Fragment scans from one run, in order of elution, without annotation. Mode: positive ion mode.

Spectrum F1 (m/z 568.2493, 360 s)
strong (>30%): 149.0600 193.0849 341.1005
medium (5-30%): 105.0327 150.0628 342.1091 383.2451
weak (<5%): 93.0722 106.0361 109.0987 133.0845 194.0867 210.0958 280.8666 296.2521 311.2054 385.1229 533.4519 537.3530 552.5104 558.2781 566.3519

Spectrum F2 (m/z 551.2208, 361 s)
strong (>30%): 149.0591 193.0857
medium (5-30%): 103.0930 105.0352 150.0626 163.0797 190.1280 194.0909 221.1270 277.1969 277.2366 288.1435 300.9208 308.2838 341.1913 368.8048 369.2975 387.2029 431.1516 510.8786 517.2842 549.3535

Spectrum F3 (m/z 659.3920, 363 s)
strong (>30%): 365.1353
medium (5-30%): 155.1380 155.1826 184.0665 188.1347 222.1154 226.0827 269.1039 310.1505 315.7284 317.2099 349.1509 362.1305 366.1408 367.1521 370.1115 371.1067 415.2461 464.3252 498.7418 621.4224 648.9445

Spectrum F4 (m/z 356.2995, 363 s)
strong (>30%): 105.0328 163.0747
medium (5-30%): 227.1277
weak (<5%): 88.9677 121.0661 123.0495 127.0759 127.1095 133.0844 145.0961 155.9041 164.0764 165.0957 185.1238 237.2328 262.2212 266.2610 277.2089 283.1167 287.0273 338.1644 354.3543

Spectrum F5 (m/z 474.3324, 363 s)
strong (>30%): 115.0752 229.1431 343.2130 457.2801
medium (5-30%): 98.0648 116.0769 164.0809 165.0864 174.0957 176.9747 230.1430 246.1963 264.1144 296.7517 310.3150 325.2031 326.2071 344.2168 360.2073 417.0793 440.2520 458.2859

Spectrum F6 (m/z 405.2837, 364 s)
strong (>30%): 105.0318 163.0751 365.1351
medium (5-30%): 155.0662 165.0788 201.0430 229.2205 233.1321 266.0762 272.1522 277.2134 290.2294 305.0423 356.1776 366.1384 402.3871

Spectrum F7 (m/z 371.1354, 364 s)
strong (>30%): 105.0327 163.0738 283.2634 284.2702
medium (5-30%): 106.0359 121.1011 164.0774 181.0204 191.0041 192.9925 229.1693 230.1938 268.2860 292.2754 295.0519 303.0247 309.2755 310.0967 311.0861 311.3103 331.8112 354.3328

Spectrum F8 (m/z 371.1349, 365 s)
strong (>30%): 105.0337 163.0754 283.2655
medium (5-30%): 106.0866 145.0747 154.9722 164.0732 165.0865 209.0539 253.0179 284.2602 293.0392 295.0420 296.0469 309.0934 309.2762 310.3090 315.0543 353.2669 360.0399 369.1267 369.2389

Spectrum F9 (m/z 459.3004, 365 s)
strong (>30%): 191.1067
medium (5-30%): 104.0703 107.0505 115.0759 116.0785 119.0753 135.0799 145.1034 149.9756 163.0740 173.0954 192.1074 229.1448 253.1459 293.2110 309.2078 310.0488 323.1658 328.0571 338.0457 343.2068 414.0747

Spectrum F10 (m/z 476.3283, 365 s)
strong (>30%): 191.1065
medium (5-30%): 135.0801 163.0746 173.0995 174.0968 192.1098 235.1309 253.1442 254.1479 309.2042 310.2126 323.1656 343.2185 362.1384 459.2697 474.3049
weak (<5%): 105.0299 115.0739 132.1035 196.0816 460.2766 473.2922

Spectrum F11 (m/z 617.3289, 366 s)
strong (>30%): 101.0623 105.0319 121.0596 125.0958 186.0762 199.0410 201.1530 209.0396 213.1094 233.0715 241.1071 248.1282 263.1624 264.9166 292.9217 346.9517 365.1297 371.2296 374.2158 495.2187 529.3273 549.7148

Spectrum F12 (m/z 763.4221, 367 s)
strong (>30%): 421.2323
medium (5-30%): 321.1442 365.1384 422.2336 423.2317
weak (<5%): 141.0874 146.9823 147.9867 163.0761 179.0032 197.0116 198.0437 203.0459 221.0544 247.0676 309.2970 322.1421 365.0157 366.1396 423.1037 425.2152 733.1230

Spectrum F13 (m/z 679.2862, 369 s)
strong (>30%): 365.1356 366.1388
medium (5-30%): 139.0020 163.0695 163.1113 173.1500 230.1285 248.1656 251.0837 287.1049 337.1061 337.1992 338.1004 339.1065 409.2317 450.2870 463.3790 664.4070 671.9822 677.4328
weak (<5%): 206.1263 284.3290

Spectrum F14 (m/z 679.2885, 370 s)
strong (>30%): 337.1043 365.1364
medium (5-30%): 105.0318 106.0346 118.0963 119.0923 124.9957 133.0890 136.1152 169.0231 250.0200 281.2465 300.0797 327.8034 335.1186 340.3543 349.1844 366.1423 434.8333 447.0948 564.3022 663.4055

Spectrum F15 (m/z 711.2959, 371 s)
strong (>30%): 365.1357 366.1393
medium (5-30%): 133.1005 135.0804 147.1304 163.0720 175.0861 185.1389 211.0506 228.2072 233.0744 235.1642 331.0366 351.2903 367.1470 369.0999 388.7338 399.2466 432.1303 693.4290 708.4689 709.0139

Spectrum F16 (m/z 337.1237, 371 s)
strong (>30%): 231.2205 335.1206 335.2207 335.3843
medium (5-30%): 100.0733 105.0318 113.9654 137.1331 142.9369 159.1154 189.0466 223.1664 228.9948 234.9326 252.7909 266.0275 319.2853 335.1912 335.3079

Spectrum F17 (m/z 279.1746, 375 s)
strong (>30%): 149.0230
medium (5-30%): 121.0288 150.0272 167.0328
weak (<5%): 93.0308 97.0985 109.1050 141.1291 147.1269 148.9047 151.0262 181.1569 191.1382 205.0864 213.9237 223.0930 243.8562 245.2166 253.1483 264.2406 277.2168

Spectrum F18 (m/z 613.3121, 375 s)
strong (>30%): 301.1411 335.1243 337.1042
medium (5-30%): 160.1353 177.0874 177.1097 199.2093 202.0818 219.2154 245.0747 265.1625 281.7469 327.1895 329.1729 336.1316 338.1103 338.7974 360.7927 361.3065 565.2663 578.9138 610.4001

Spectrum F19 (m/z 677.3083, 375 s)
strong (>30%): 365.1362 657.4800 674.5040
medium (5-30%): 105.0319 133.0842 141.0701 177.1109 184.0800 221.1392 228.9768 287.2517 326.2863 335.1260 337.1052 366.1401 394.3439 421.7620 422.1990 437.3495 644.9600 675.3882 675.5116

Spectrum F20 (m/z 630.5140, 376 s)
strong (>30%): 105.0686 133.0852 243.2311 335.1214 613.4529 614.4599
medium (5-30%): 117.0876 168.1069 177.1108 199.2037 255.2341 303.2306 318.2084 336.1264 350.3113 406.2812 459.2822 460.2754 567.4951 588.5304 619.4372 628.8632

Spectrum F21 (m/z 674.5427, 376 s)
strong (>30%): 163.0840 365.1340 503.3175 657.4803 658.4747
medium (5-30%): 106.0675 160.9944 236.1533 243.2283 254.0888 285.1664 288.2583 319.2003 329.1982 336.1314 340.2739 366.1374 371.2104 399.1595 489.9370 618.9474 644.9451

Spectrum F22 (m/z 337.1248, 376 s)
strong (>30%): 335.1251
medium (5-30%): 112.9701 119.0837 148.9848 150.0594 163.0747 241.1565 273.1044 275.1155 275.1914 291.1234 301.1426 308.1338 315.1426 316.1923 326.6996 335.1748

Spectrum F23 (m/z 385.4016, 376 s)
strong (>30%): 324.3254 325.3271
medium (5-30%): 251.1784 326.3268
weak (<5%): 101.0663 106.0818 112.0896 123.1130 133.0868 157.9715 209.0051 236.1563 275.1155 279.1401 282.2478 310.2873 322.3123 337.1929 364.2830 369.1907 383.2189 383.2818

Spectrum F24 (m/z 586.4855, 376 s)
strong (>30%): 177.1151 569.4272 570.4316
medium (5-30%): 121.1056 133.0843 212.0455 221.1397 235.0730 243.2315 267.1671 287.2580 289.1663 303.7591 315.1849 324.3607 391.8230 409.3526 415.2519 416.2681 505.9879 530.2288 571.4438

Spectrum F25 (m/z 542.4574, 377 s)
strong (>30%): 133.0853 525.3982 526.4031
medium (5-30%): 118.0748 177.1125 199.2069 261.1107 262.1151 265.1139 265.1642 277.1870 327.3070 371.2297 372.2379 391.8211 423.2280 423.2986 437.2051 438.2085 507.5067 507.9843 540.3470

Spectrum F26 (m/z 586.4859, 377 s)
strong (>30%): 133.0828 569.4242 570.4242
medium (5-30%): 116.1020 142.0636 177.1115 181.0954 201.0486 243.2321 253.1515 287.2569 291.9662 307.2269 315.7675 354.1357 382.8258 383.3161 400.0495 415.2481 525.4053 571.4176 573.4257

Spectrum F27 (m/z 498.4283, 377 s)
strong (>30%): 481.3730
medium (5-30%): 119.0815 133.0855 152.1513 155.1851 177.1129 199.2072 222.1438 243.2339 265.1625 287.2564 288.2530 327.2014 328.2056 437.3438 482.3748 483.3801
weak (<5%): 111.1244 134.0933 145.0938 401.3086 406.9505

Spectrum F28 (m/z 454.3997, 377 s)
strong (>30%): 437.3464 438.3455
medium (5-30%): 115.0752 117.0960 133.0861 142.1228 142.9774 149.9765 177.1126 199.2063 221.1355 239.1599 243.2341 265.1677 283.1738 284.1787 285.0083 362.2556 369.1654 371.1912 393.3248 417.3451

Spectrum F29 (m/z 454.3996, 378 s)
strong (>30%): 133.0862 243.2316 283.1764 437.3461 438.3509
medium (5-30%): 109.1008 117.0894 134.0868 175.0256 177.1125 181.0525 195.1215 199.2060 265.1613 272.2014 284.1789 287.2616 371.1623 393.3219 421.2475 439.3544 440.3463

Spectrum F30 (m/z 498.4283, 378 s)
strong (>30%): 481.3722 482.3742
medium (5-30%): 123.1157 133.0860 177.1143 221.1387 243.2318 265.1711 266.2448 287.2591 301.1440 320.8040 327.2031 347.8223 350.1957 377.1944 393.3159 432.0146 444.4019 455.1612 461.2758 479.3360

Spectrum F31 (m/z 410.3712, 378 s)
strong (>30%): 239.1487 393.3214
medium (5-30%): 105.0379 113.1349 132.0978 133.0860 134.0876 136.0109 147.1172 155.1806 177.1108 195.1278 199.1474 240.1505 243.2334 271.0703 281.1465 289.2649 305.2637 394.3243 395.3195 408.2348

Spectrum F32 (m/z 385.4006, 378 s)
strong (>30%): 324.3257 325.3302
medium (5-30%): 151.1132 163.1507 297.2760 326.3271 327.1331 383.2032
weak (<5%): 157.1378 299.0646 301.1518 312.1952 324.1171 338.6656 351.2471 383.1370 383.2654

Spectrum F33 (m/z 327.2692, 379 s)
strong (>30%): 161.0965
medium (5-30%): 105.0400 105.0702 107.0484 118.0757 135.0420 135.1289 146.0742 149.0260 159.0101 162.1014 191.1106 215.2128 217.1948 248.2345 260.0847 264.0531 268.2632 285.2791 293.1938 303.2902 313.2007

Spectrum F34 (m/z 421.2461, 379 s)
strong (>30%): 341.2670
medium (5-30%): 133.0834 161.0977 195.0473 227.2006 239.1423 316.7751 342.2722 343.2747 388.3068 410.2177
weak (<5%): 149.0988 171.0348 209.1487 224.1945 243.2449 317.2849 334.2421 339.1780 344.2756 397.1360 405.3108

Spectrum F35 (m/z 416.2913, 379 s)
strong (>30%): 151.0994 319.2833
medium (5-30%): 121.0682 133.0875 152.0990 169.0981 169.1912 184.0935 211.2038 213.2197 257.2437 271.1495 275.2044 283.1670 289.1466 310.3104 320.2896 336.3149 337.3096 398.3930 414.2340 414.3918

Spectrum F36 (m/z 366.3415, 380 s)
strong (>30%): 195.1213 327.1985 345.2061 349.2945
medium (5-30%): 104.0683 141.1172 146.1013 147.1148 177.1115 195.0417 250.8822 267.2742 309.1989 328.2002 350.1920 350.2903 351.3091

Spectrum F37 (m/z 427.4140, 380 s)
strong (>30%): 324.3255
medium (5-30%): 325.3296 326.3320 424.8203
weak (<5%): 109.1049 133.0822 136.0828 146.0941 151.0961 153.9714 200.1447 216.0886 217.0805 233.1715 298.2160 323.9489 324.2531 327.3427 398.8057 403.2849 407.3411 425.8424

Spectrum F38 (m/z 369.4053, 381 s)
strong (>30%): 106.0853 324.3249 327.2044 345.2098
medium (5-30%): 107.0891 111.1160 123.1157 142.0825 165.1656 181.0954 197.0600 209.0653 209.1372 227.1238 247.2425 248.0967 329.1800 329.2052 346.2123 352.2786 352.3084 367.2613

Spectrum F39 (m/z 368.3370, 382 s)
strong (>30%): 106.0861
medium (5-30%): 107.0890 227.1291 307.2598 324.3267 325.3298 327.2018 345.2064 346.2174 350.3027 366.1404
weak (<5%): 95.0849 105.9651 106.0469 133.0891 138.0917 142.0852 195.0389 259.1205 308.2704 328.2022 351.0296

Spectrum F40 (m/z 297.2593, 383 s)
strong (>30%): 183.1379 251.2345 257.2476
medium (5-30%): 104.0642 105.0665 121.0997 123.1171 133.0661 135.1151 137.1308 141.1255 169.1161 169.1585 184.1400 194.1625 233.2327 252.2385 253.2422 261.2252 275.2552 279.2316 280.2315

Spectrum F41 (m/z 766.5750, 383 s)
strong (>30%): 121.0635 125.0602 139.1122 147.0786 163.1076 175.0913 204.0791 265.1462 385.3115 386.8741 441.7677 515.8516 597.9678 685.3718 727.3579 743.4188 749.5117 750.4825 751.5068 762.8037 763.5067 764.4271

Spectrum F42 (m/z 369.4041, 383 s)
strong (>30%): 106.0868 227.1291 307.2610 324.3256
medium (5-30%): 93.0644 106.0592 107.0896 109.1013 187.0455 213.0280 217.2593 228.1316 235.2374 293.0815 308.2592 325.3284 327.2008 333.1453 345.2115 350.3027 353.1971 367.2638

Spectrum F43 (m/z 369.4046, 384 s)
strong (>30%): 106.0868 227.1282 324.3252
medium (5-30%): 107.0786 133.0860 141.1102 149.0939 210.1303 211.1575 228.1333 244.2070 261.2435 273.2652 307.2600 311.2946 324.7079 325.3288 327.1960 344.1169 345.2078 355.1053 367.3705

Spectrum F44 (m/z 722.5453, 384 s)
strong (>30%): 113.9719 131.0829 133.0853 135.0781 139.0770 147.0786 171.1362 180.1308 185.1362 225.2227 247.1963 281.1665 312.1109 351.1600 365.1355 372.2260 419.1985 419.2301 579.3292 629.9364 631.8340 705.4752

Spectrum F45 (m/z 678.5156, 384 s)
strong (>30%): 121.0647 133.0830 291.2309 337.1032 349.1831 365.1335 369.1665 661.4539 662.4644
medium (5-30%): 100.1091 103.0546 104.0622 237.1318 318.6994 319.1041 327.2026 348.1861 366.1386 500.3885 510.2226 522.8153 676.4244

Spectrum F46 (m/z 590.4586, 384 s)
strong (>30%): 573.3984
medium (5-30%): 89.0597 129.0671 161.1154 163.1152 202.9984 221.1476 230.1497 254.0886 256.1495 278.8311 279.1565 301.1380 327.1882 361.2307 380.2820 387.1971 404.8155 530.3769 574.4017 575.4140 588.3757

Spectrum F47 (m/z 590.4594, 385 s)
strong (>30%): 573.4032 574.4056
medium (5-30%): 133.0871 180.9991 199.0834 215.1371 222.1334 265.1650 283.1181 291.2274 297.1699 330.1186 339.1599 343.2178 359.2111 386.2684 387.1980 447.2581 556.3837 575.3793 576.4148 580.9230

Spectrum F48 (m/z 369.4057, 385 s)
strong (>30%): 115.0853 227.1272 324.3258 346.2139 367.3593
medium (5-30%): 106.0818 119.0478 121.0664 149.0964 165.0915 178.1670 181.1596 191.9417 228.1290 255.2118 268.2618 309.2911 325.3270 345.2181 353.2197 367.1448 367.2411

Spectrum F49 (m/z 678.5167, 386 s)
strong (>30%): 133.0858 291.2316 337.1065 365.1357 366.1378 661.4510 662.4504
medium (5-30%): 117.0164 118.0822 149.0929 159.1155 177.1101 235.1358 265.1573 338.0988 349.1831 379.1467 481.2588 491.6987 535.3127 617.4280 657.9608

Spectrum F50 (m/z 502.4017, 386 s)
strong (>30%): 359.2090 485.3456
medium (5-30%): 133.0853 135.0805 155.0811 163.0756 163.1076 165.0890 177.1160 211.1300 241.1348 243.1488 246.0187 291.2335 308.7587 352.6967 360.2170 406.2530 428.1844 442.3221 486.3523 487.3425

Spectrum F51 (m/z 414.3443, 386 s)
strong (>30%): 271.1547
medium (5-30%): 103.0587 117.0723 127.1477 129.0648 133.0866 147.0859 165.0940 177.1082 204.0905 256.1687 265.1787 270.1310 272.1555 335.2826 369.2212 372.1456 377.2332 381.3103 397.2917 399.3046 405.3519

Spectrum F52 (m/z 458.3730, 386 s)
strong (>30%): 133.0862 315.1798 441.3176
medium (5-30%): 103.0506 107.0896 119.0902 141.1102 149.0624 162.1417 165.0952 227.1289 237.0033 257.2518 271.1540 291.2286 316.1862 317.1987 327.2603 362.3011 363.3067 369.1548 442.3231

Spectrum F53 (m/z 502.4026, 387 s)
strong (>30%): 359.2066 485.3465
medium (5-30%): 107.0525 115.1102 133.0862 165.0938 177.1106 191.1022 209.1213 215.1778 235.1308 271.1538 291.2357 292.2324 315.1773 335.2542 360.2114 441.3226 486.3493 487.3508 499.3639 500.3593

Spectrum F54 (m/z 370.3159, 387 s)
strong (>30%): 227.1275
medium (5-30%): 92.0584 121.0630 122.0671 133.0885 134.0875 161.1306 165.0906 167.1055 190.9073 199.0409 209.1181 210.1217 228.1324 268.2535 282.2759 291.2340 324.3271 327.1995 331.2285 345.2076 353.3181

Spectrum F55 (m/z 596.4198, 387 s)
strong (>30%): 131.0692 133.0862 149.0609 155.0737 163.0762 166.0919 177.1123 188.1021 193.0802 221.1358 230.1425 237.1564 239.1968 243.1271 276.1519 336.7439 341.0969 436.9711 459.2882 509.2649 586.9117 594.3616

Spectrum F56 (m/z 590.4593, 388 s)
strong (>30%): 573.4025 574.4005
medium (5-30%): 133.0860 147.0808 165.0952 177.1130 221.1358 286.7412 291.2339 292.2359 335.2569 379.2747 416.7901 437.2422 438.8100 447.2582 471.8485 503.3267 529.3681 575.4053 579.8895 581.3992

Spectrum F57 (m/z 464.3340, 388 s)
strong (>30%): 106.0859 112.0464 127.0356 141.1125 156.0755 161.1356 171.1103 181.0579 220.9732 227.9821 228.9287 235.1338 263.0526 283.1804 287.1521 359.1707 361.0911 377.1960 445.2190 451.3615 458.2662 462.2833

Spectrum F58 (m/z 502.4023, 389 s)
strong (>30%): 359.2068 407.3365 424.3619 485.3441 486.3489
medium (5-30%): 119.0864 121.0653 133.0850 134.0887 165.0898 177.1116 239.1468 247.2035 253.1442 271.1576 291.2322 315.1760 336.2708 360.2069 408.3365 409.3444 425.3667

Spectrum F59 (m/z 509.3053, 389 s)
strong (>30%): 429.3190 507.3289
medium (5-30%): 131.0692 421.2343 430.3224
weak (<5%): 118.9426 155.0665 177.1132 199.1222 211.0103 221.1503 228.1803 230.1546 286.8119 301.2140 306.7984 364.7080 409.3379 432.3371 434.1869 467.2131 498.9063

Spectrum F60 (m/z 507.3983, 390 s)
strong (>30%): 424.3620 429.3186 498.8553 499.3564
medium (5-30%): 133.0837 407.3335 408.3293 414.7603 415.2613 415.7650 425.3662 430.3263 465.1729 466.1693 485.1502 499.8603 500.3557 501.3315 501.8363 502.3359 502.8664 505.8642

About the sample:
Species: Homo sapiens
Acquired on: maXis
Material: skin swab
Project: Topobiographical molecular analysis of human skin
